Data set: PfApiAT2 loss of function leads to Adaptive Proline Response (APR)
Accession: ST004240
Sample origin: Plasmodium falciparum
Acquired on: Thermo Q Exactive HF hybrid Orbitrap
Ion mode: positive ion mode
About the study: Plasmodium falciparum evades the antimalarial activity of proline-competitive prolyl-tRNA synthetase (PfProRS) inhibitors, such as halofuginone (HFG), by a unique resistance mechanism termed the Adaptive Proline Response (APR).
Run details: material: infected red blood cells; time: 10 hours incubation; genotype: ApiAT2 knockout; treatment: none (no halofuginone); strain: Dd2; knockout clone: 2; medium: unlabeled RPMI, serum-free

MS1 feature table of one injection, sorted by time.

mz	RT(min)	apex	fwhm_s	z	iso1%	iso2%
187.218	4.61	1.1e6	5	-	-	-
338.049	4.61	5.6e5	4	-	-	-
220.081	4.61	5.2e5	7	-	-	-
334.348	4.61	2.5e5	2	-	-	-
186.213	4.61	2.2e6	10	-	-	-
599.503	4.61	1.2e6	3	-	-	-
83.576	4.61	8.0e5	3	-	-	-
446.053	4.61	4.2e5	16	-	-	-
212.074	4.61	3.7e5	62	-	-	-
298.346	4.61	3.5e5	7	-	-	-
140.053	4.61	3.0e5	6	-	-	-
342.043	4.61	2.7e5	5	-	-	-
339.288	4.61	2.4e5	4	-	-	-
334.271	4.61	2.6e5	5	-	-	-
601.518	4.62	1.8e6	3	1	40	-
159.030	4.62	5.3e5	40	-	-	-
216.095	4.62	2.7e5	2	-	-	-
410.412	4.62	2.7e5	3	-	-	-
603.534	4.63	1.3e6	4	1	42	-
187.218	4.63	1.0e6	1	-	-	-
600.506	4.63	5.7e5	3	-	-	-
313.273	4.63	4.6e5	6	-	-	-
575.502	4.63	4.4e5	5	-	-	-
577.517	4.63	3.8e5	3	-	-	-
86.095	4.64	4.7e5	5	-	-	-
187.218	4.65	1.2e6	1	-	-	-
186.214	4.65	2.4e6	8	1	7	-
332.330	4.65	4.8e5	4	1	31	-
131.162	4.66	1.4e6	13	-	-	-
83.576	4.66	8.8e5	1	-	-	-
362.341	4.66	6.8e5	5	1	39	-
86.095	4.66	6.0e5	2	-	-	-
335.334	4.66	5.4e5	7	-	-	-
170.154	4.66	2.8e5	10	-	-	-
141.000	4.67	1.9e6	132	1	10	-
187.218	4.67	1.1e6	1	-	-	-
499.056	4.67	2.4e5	13	-	-	-
182.081	4.67	3.4e5	5	-	-	-
407.412	4.69	1.9e6	11	1	36	-
83.576	4.69	1.0e6	3	-	-	-
368.424	4.69	3.7e5	13	-	-	-
713.064	4.69	2.7e5	4	-	-	-
333.618	4.69	2.5e5	11	-	-	-
350.305	4.69	8.3e5	9	1	32	-
270.315	4.69	4.5e5	6	-	-	-
284.346	4.69	4.3e5	2	-	-	-
304.299	4.69	3.8e5	2	-	-	-
200.237	4.69	3.0e5	7	-	-	-
83.827	4.69	3.0e5	11	-	-	-
410.412	4.69	2.7e5	2	-	-	-
187.218	4.70	1.6e6	4	-	-	-
86.095	4.71	6.4e5	3	-	-	-
286.273	4.71	3.1e5	7	-	-	-
409.409	4.73	6.8e5	11	-	-	-
203.219	4.73	1.7e6	14	-	-	-
160.022	4.73	3.8e5	73	-	-	-
348.289	4.73	1.8e6	8	-	-	-
330.300	4.73	9.1e5	6	1	25	-
185.934	4.73	4.8e5	13	-	-	-
142.159	4.73	3.0e5	9	-	-	-
216.096	4.73	2.7e5	6	-	-	-
74.024	4.74	1.0e6	2	-	-	-
86.096	4.74	7.5e5	2	-	-	-
186.512	4.74	4.4e5	6	-	-	-
114.127	4.74	2.4e5	2	-	-	-
150.055	4.75	1.3e6	6	-	-	-
118.065	4.75	1.1e6	59	1	12	-
187.218	4.75	1.3e6	2	1	19	-
128.143	4.75	5.6e5	6	-	-	-
230.247	4.75	5.5e5	4	-	-	-
146.980	4.75	4.6e5	25	-	-	-
349.292	4.75	4.0e5	6	-	-	-
448.050	4.75	3.0e5	8	-	-	-
286.337	4.76	2.1e6	7	-	-	-
144.982	4.76	1.1e6	32	-	-	-
244.263	4.76	1.1e6	4	1	17	-
377.145	4.76	7.5e5	9	1	22	-
336.052	4.76	3.8e5	3	-	-	-
107.070	4.76	3.7e5	9	-	-	-
178.048	4.76	3.6e5	7	-	-	-
71.081	4.76	3.3e5	8	-	-	-
130.154	4.76	3.2e5	2	-	-	-
272.294	4.76	3.0e5	10	-	-	-
182.190	4.76	2.4e5	7	-	-	-
74.024	4.76	2.1e6	1	-	-	-
80.948	4.76	5.2e5	39	-	-	-
218.211	4.77	4.9e5	6	-	-	-
184.073	4.77	4.0e5	2	-	-	-
312.362	4.77	3.4e5	3	-	-	-
262.180	4.77	3.1e5	4	-	-	-
177.057	4.77	2.6e5	5	-	-	-
200.201	4.77	8.8e5	7	-	-	-
214.100	4.77	3.2e5	6	-	-	-
74.024	4.78	2.2e6	1	-	-	-
284.344	4.79	7.7e5	6	-	-	-
109.084	4.79	5.9e5	11	-	-	-
83.060	4.80	4.2e5	9	-	-	-
251.046	4.80	2.8e5	3	-	-	-
135.042	4.80	2.7e5	7	-	-	-
131.045	4.80	2.7e6	7	-	-	-
